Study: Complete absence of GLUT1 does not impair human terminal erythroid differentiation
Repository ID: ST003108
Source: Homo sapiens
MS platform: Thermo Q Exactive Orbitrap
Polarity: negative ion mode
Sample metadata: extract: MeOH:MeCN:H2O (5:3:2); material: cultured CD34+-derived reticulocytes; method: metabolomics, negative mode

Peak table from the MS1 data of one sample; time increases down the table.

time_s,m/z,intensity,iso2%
129,463.095,1.6e4,-
129,526.090,1.4e4,-
129,413.166,1.4e4,-
129,225.031,1.2e4,-
129,242.038,1.1e4,-
129,243.035,8.0e3,-
129,226.024,7.3e3,-
129,407.282,7.0e3,-
129,344.270,5.5e3,-
129,309.138,5.1e3,-
130,366.165,3.3e4,-
130,445.084,3.1e4,-
130,239.165,2.1e4,-
130,183.138,1.1e4,-
130,267.196,9.1e3,-
130,409.262,7.9e3,-
130,406.271,4.6e3,-
130,197.013,4.6e3,-
130,381.260,4.5e3,-
130,295.227,4.7e4,-
130,339.236,2.4e4,-
130,945.458,6.2e3,-
130,828.575,6.1e3,-
130,341.251,5.9e3,-
130,857.518,4.7e4,-
130,357.246,2.2e4,-
130,250.144,1.3e4,-
130,319.228,1.0e4,-
130,444.142,5.4e3,-
131,249.149,1.7e4,-
131,339.253,1.4e4,-
131,797.522,6.3e3,-
131,221.154,4.0e4,-
131,135.044,6.6e3,-
131,169.086,5.7e3,-
132,669.401,2.1e4,-
132,187.096,8.5e3,-
132,684.455,6.8e3,-
132,728.560,4.2e3,-
132,423.112,4.6e4,-
132,795.518,4.4e4,-
132,637.332,3.6e4,-
132,507.311,1.6e4,-
132,136.897,1.3e4,-
132,468.234,1.2e4,-
132,509.261,1.2e4,-
132,521.219,1.0e4,-
132,273.134,8.7e3,-
132,861.549,8.4e3,-
132,340.239,5.9e3,-
132,680.549,5.9e3,-
132,325.257,5.9e3,-
132,123.901,4.8e3,-
132,100.966,4.8e3,-
133,134.046,6.1e4,-
133,883.534,4.4e4,22
133,597.343,2.3e4,-
133,291.160,1.7e4,-
133,156.943,7.7e3,-
133,263.165,3.4e4,-
133,471.262,3.3e4,-
133,455.276,1.9e4,-
133,355.249,1.2e4,-
133,213.149,8.6e3,-
133,291.196,7.9e3,-
133,330.291,7.4e3,-
133,299.259,6.0e3,-
133,159.029,5.4e3,-
133,142.923,5.4e3,-
133,507.121,4.5e3,-
133,197.154,2.8e4,-
133,365.088,7.0e3,-
133,122.974,6.4e3,-
134,285.243,1.1e4,-
134,117.054,8.2e3,-
134,399.251,6.7e3,-
134,118.961,4.9e4,-
134,467.231,4.5e4,-
134,405.122,3.3e4,-
134,848.552,2.9e4,-
134,134.992,2.8e4,-
134,379.216,2.4e4,-
134,427.068,2.3e4,-
134,508.191,2.2e4,-
134,75.989,2.2e4,-
134,833.518,2.2e4,-
134,133.984,2.1e4,-
134,447.063,2.0e4,-
134,526.293,1.7e4,-
134,308.197,1.2e4,-
134,456.271,1.2e4,-
134,859.532,1.1e4,-
134,281.212,7.5e3,-
134,441.263,7.5e3,-
134,771.518,4.7e4,-
134,381.195,2.0e4,-
134,427.183,7.0e3,-
134,358.250,6.6e3,-
135,620.343,3.1e4,-
135,404.291,1.2e4,-
